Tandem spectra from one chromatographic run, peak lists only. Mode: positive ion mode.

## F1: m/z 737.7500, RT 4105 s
Peak m/z  RA
97.101    4
123.116   5
149.059   10
184.073   5
300.326   8
527.373   5
569.399   4
606.654   9
625.475   35
681.536   100
719.797   4

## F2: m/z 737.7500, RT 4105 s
Peak m/z  RA
606.979   11
675.019   5
679.952   10
681.813   100
682.747   6
701.909   6
702.912   11
719.172   8
720.043   42
720.978   10

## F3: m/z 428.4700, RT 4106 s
Peak m/z  RA
338.377   9
339.380   35
340.384   56
341.394   7
342.400   5
356.387   3
357.391   27
358.394   43
384.448   3
428.473   100

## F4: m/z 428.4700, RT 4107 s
Peak m/z  RA
338.542   10
339.557   63
340.538   100
341.539   39
357.539   28
358.551   39
359.451   4

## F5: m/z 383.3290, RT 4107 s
Peak m/z  RA
107.112   14
109.136   14
149.174   14
157.175   100
175.225   18
185.227   19
239.255   49
299.211   12
327.246   51
328.365   12
366.447   36

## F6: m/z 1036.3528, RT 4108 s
Peak m/z  RA
476.562   11
533.777   12
561.720   10
587.824   72
614.876   10
628.821   12
629.830   23
698.866   39
740.917   22
741.784   14
755.778   14
895.193   12
896.232   23
925.151   19
926.240   23
934.093   17
950.179   23
961.045   10
963.755   17
977.272   28
978.324   23
979.265   26
988.506   13
994.127   10
1001.657  18
1019.229  100
1020.199  65
1021.152  16

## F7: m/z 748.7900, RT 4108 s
Peak m/z  RA
184.154   7
553.910   5
554.826   15
607.756   11
688.773   8
690.908   21
693.000   5
705.630   9
712.923   7
713.844   5
714.998   5
730.109   18
730.980   100
731.919   36

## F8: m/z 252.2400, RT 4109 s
Peak m/z  RA
138.184   68
153.194   100
153.898   10
155.204   17

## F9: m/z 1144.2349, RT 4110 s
Peak m/z  RA
515.683   8
529.704   6
539.748   8
540.611   9
541.680   10
550.720   8
552.879   33
555.665   8
557.710   23
558.668   6
566.914   100
567.777   6
569.574   6
578.860   83
579.850   6
582.613   12
583.719   11
592.839   64
602.757   4
781.999   4
870.498   5
1070.292  4
1084.500  8
1126.327  13

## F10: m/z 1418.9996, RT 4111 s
Peak m/z  RA
716.915   25
793.025   30
812.724   24
813.952   40
825.674   41
841.901   26
843.386   59
844.902   26
859.964   23
866.256   30
868.566   21
880.718   24
900.877   24
1038.300  22
1053.244  22
1061.071  23
1081.314  29
1172.192  26
1181.282  28
1226.085  24
1229.709  21
1307.636  52
1345.745  28
1359.462  88
1386.378  30
1392.567  25
1401.249  100
1401.903  87

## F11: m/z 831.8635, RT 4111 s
Peak m/z  RA
184.126   24
547.744   5
579.272   4
690.962   17
718.971   7
719.853   4
734.003   4
772.030   9
773.239   7
774.002   10
776.000   19
786.066   5
795.987   12
800.040   9
804.127   5
813.179   15
814.049   100
815.094   12

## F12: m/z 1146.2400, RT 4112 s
Peak m/z  RA
543.737   6
552.835   51
559.683   9
561.707   14
566.780   10
567.897   9
568.885   5
579.877   10
580.790   16
584.757   4
585.662   19
594.875   100
608.896   12
623.033   4
1074.248  6
1114.328  63
1115.171  4
1128.393  14

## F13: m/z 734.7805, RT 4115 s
Peak m/z  RA
184.073   100

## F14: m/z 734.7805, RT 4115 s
Peak m/z  RA
184.141   26
449.669   4
552.852   5
609.596   5
675.007   8
676.130   4
677.049   16
677.995   9
678.960   11
699.078   7
700.054   8
702.926   4
716.040   32
717.017   100
717.968   70
718.791   6

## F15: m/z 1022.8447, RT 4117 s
Peak m/z  RA
305.362   5
408.420   8
436.413   45
464.473   27
559.632   48
569.609   6
587.682   100
615.775   22
658.752   4
684.740   29
712.752   23
740.735   15
756.784   20
1004.197  5
1005.160  19

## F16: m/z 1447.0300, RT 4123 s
Peak m/z  RA
575.871   14
576.815   19
825.792   16
826.991   14
842.917   26
843.732   27
848.695   10
849.771   15
853.728   34
854.754   25
871.719   100
872.650   56
885.128   11
898.802   11
900.456   19
901.106   10
901.822   11
1154.240  13
1177.342  10
1180.793  9
1193.120  12
1323.103  16
1385.595  15
1386.942  35
1414.740  12
1418.530  11
1428.731  16
1429.677  38

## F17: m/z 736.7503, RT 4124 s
Peak m/z  RA
184.196   7
225.284   7
253.298   8
257.180   7
271.301   5
295.308   8
313.388   9
382.813   6
411.650   5
480.708   17
596.683   6
646.942   5
663.012   6
673.254   6
673.964   53
676.862   5
679.029   30
679.883   7
680.909   16
681.850   6
683.975   14
694.677   5
701.057   19
701.952   45
704.991   9
718.342   27
719.009   100
719.970   59

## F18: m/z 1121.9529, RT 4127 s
Peak m/z  RA
529.612   6
554.802   6
561.612   43
568.932   6
702.819   6
1050.233  12
1073.217  5
1090.222  100
1104.150  5

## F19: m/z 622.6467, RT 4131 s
Peak m/z  RA
95.085    3
97.101    3
109.101   3
267.268   77
282.315   7
284.294   5
284.330   3
285.298   4
295.299   4
296.330   6
298.310   4
300.290   4
300.325   22
323.330   73
328.356   6
338.377   4
340.359   6
340.388   5
341.360   6
352.392   5
356.387   10
574.627   6
592.638   36
604.634   10
622.643   100

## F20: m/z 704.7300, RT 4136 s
Peak m/z  RA
184.161   7
365.434   4
644.882   4
646.925   8
648.939   8
669.046   8
672.956   6
685.996   20
686.901   100
687.887   53

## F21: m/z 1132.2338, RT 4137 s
Peak m/z  RA
552.606   20
566.622   100
580.637   18

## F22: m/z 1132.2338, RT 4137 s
Peak m/z  RA
552.800   19
553.810   4
566.810   100
580.834   20

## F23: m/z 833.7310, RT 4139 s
Peak m/z  RA
184.153   5
355.258   4
497.515   5
533.861   4
534.728   8
536.747   5
562.830   5
566.896   4
648.848   8
690.963   4
735.965   4
773.141   5
774.017   8
776.041   9
777.082   5
777.890   28
787.085   4
788.136   8
798.076   6
798.973   9
801.675   6
805.262   5
815.096   24
816.127   100
817.077   20
818.048   5

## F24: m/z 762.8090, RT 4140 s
Peak m/z  RA
184.073   100
185.077   17
186.077   7
762.812   35

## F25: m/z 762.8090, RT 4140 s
Peak m/z  RA
184.072   20
185.121   7
577.689   20
690.991   4
703.076   9
705.019   16
706.833   6
726.925   9
727.942   9
744.090   20
744.984   100
745.930   34

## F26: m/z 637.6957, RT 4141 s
Peak m/z  RA
102.993   1
107.008   1
122.089   1
124.034   1
206.030   1
259.206   6
300.326   8
301.330   6
318.377   1
325.365   2
328.357   4
329.358   2
356.388   2
357.390   4
407.123   1
507.807   1
563.170   1
583.020   1
591.625   10
619.654   7
637.705   100

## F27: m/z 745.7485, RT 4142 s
Peak m/z  RA
604.792   33
685.983   9
687.987   8
689.045   4
689.922   78
700.027   4
710.039   10
714.096   5
727.089   15
728.020   100
729.025   7

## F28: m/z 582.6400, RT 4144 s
Peak m/z  RA
325.677   10
353.704   5
564.031   100
565.023   5

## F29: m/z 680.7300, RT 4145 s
Peak m/z  RA
97.101    2
323.330   15
324.334   16
325.336   2
352.391   2
356.388   20
644.667   2
646.686   6
661.705   1
662.715   2
680.726   100

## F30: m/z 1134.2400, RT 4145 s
Peak m/z  RA
296.330   5
552.606   50
553.610   97
554.613   46
567.626   8
580.638   46
581.641   100
582.644   52

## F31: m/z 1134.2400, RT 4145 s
Peak m/z  RA
552.824   48
553.786   90
554.781   42
567.836   5
580.860   49
581.837   100
582.843   54

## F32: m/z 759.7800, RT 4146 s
Peak m/z  RA
184.098   13
642.917   4
685.929   4
700.009   6
701.807   9
702.875   5
703.855   24
714.057   19
724.088   6
727.978   10
741.086   10
741.963   100
743.015   5

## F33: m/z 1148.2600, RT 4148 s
Peak m/z  RA
105.074   6
130.970   4
171.817   5
283.316   5
306.038   5
326.134   5
334.326   5
460.362   5
566.623   39
567.625   100
568.629   55
580.638   55
581.642   94
582.644   45
621.097   5
643.844   6
651.708   6
839.472   5
973.714   6
1052.988  6

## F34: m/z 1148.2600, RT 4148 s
Peak m/z  RA
566.872   45
567.845   96
568.864   54
580.848   48
581.884   100
582.872   55

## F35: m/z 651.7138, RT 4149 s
Peak m/z  RA
95.085    7
97.101    4
109.101   5
267.266   5
268.270   9
282.314   8
295.299   58
296.303   100
297.306   44
300.326   4
323.330   46
324.334   95
325.337   43
328.356   8
352.368   6
353.369   4
356.389   4
563.630   6
634.683   8

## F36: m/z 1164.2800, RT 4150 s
Peak m/z  RA
580.637   18
581.641   69
582.644   100
583.647   69
584.650   17

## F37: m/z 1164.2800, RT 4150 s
Peak m/z  RA
580.860   16
581.873   65
582.874   100
583.853   68
584.854   18

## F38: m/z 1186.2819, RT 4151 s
Peak m/z  RA
296.330   6
300.326   6
324.361   4
350.378   4
352.392   5
580.638   80
588.640   5
599.491   11
606.653   100

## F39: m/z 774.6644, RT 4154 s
Peak m/z  RA
441.419   23
580.849   100
756.045   11
756.991   19
757.860   5

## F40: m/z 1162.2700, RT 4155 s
Peak m/z  RA
580.638   46
581.641   100
582.644   47

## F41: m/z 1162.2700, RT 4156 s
Peak m/z  RA
580.900   50
581.899   100
582.869   53
583.577   4

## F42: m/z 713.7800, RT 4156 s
Peak m/z  RA
132.138   19
133.141   6
580.639   6
581.640   45
582.644   100

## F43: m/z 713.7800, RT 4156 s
Peak m/z  RA
580.871   17
581.866   100
582.833   81

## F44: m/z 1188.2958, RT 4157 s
Peak m/z  RA
580.870   65
581.851   57
582.810   9
607.935   8
608.902   90
609.937   100

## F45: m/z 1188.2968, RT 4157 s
Peak m/z  RA
580.893   71
581.974   10
607.910   12
608.896   100

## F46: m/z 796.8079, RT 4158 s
Peak m/z  RA
131.070   9
184.073   4
628.487   8
683.552   16
684.554   100
739.608   6
740.617   64

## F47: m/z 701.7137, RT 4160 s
Peak m/z  RA
253.285   5
267.314   4
281.307   5
309.386   6
337.395   5
379.428   7
449.459   7
477.764   6
505.767   5
519.590   6
533.730   6
547.685   7
561.723   6
575.738   5
582.849   15
583.856   33
584.860   9
603.836   5
613.808   5
617.901   5
631.857   5
643.877   7
645.824   7
655.919   6
665.898   9
682.935   9
683.926   100
684.827   5

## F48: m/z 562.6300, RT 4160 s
Peak m/z  RA
563.063   100

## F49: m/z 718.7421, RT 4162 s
Peak m/z  RA
577.719   20
662.974   7
684.019   6
699.986   5
700.928   27
701.919   100

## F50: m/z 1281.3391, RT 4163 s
Peak m/z  RA
609.610   21
639.787   18
651.746   22
655.836   41
669.961   26
670.907   19
671.774   23
677.762   20
678.682   34
679.719   43
692.754   26
693.866   39
694.849   76
695.827   50
697.749   54
702.888   40
705.803   18
707.980   27
720.964   55
721.718   34
723.803   22
942.370   21
1031.146  27
1208.398  25
1222.608  51
1224.676  18
1264.461  100
1265.691  32

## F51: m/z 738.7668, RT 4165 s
Peak m/z  RA
455.699   6
482.670   8
527.592   7
570.835   5
577.763   5
580.823   23
585.772   6
606.965   20
607.913   69
614.953   5
631.790   7
655.978   7
667.930   10
673.973   18
675.978   8
680.950   19
682.983   23
683.834   5
685.973   11
687.933   6
692.677   6
694.991   5
695.984   12
702.880   13
703.905   31
719.965   18
720.984   100
721.954   25

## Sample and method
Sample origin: Homo sapiens
Mass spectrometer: LTQ Orbitrap Velos
Method: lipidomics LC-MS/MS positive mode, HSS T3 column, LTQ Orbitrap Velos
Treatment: mock infection
Time: 12 h
Material: primary human airway epithelial cells
Dataset: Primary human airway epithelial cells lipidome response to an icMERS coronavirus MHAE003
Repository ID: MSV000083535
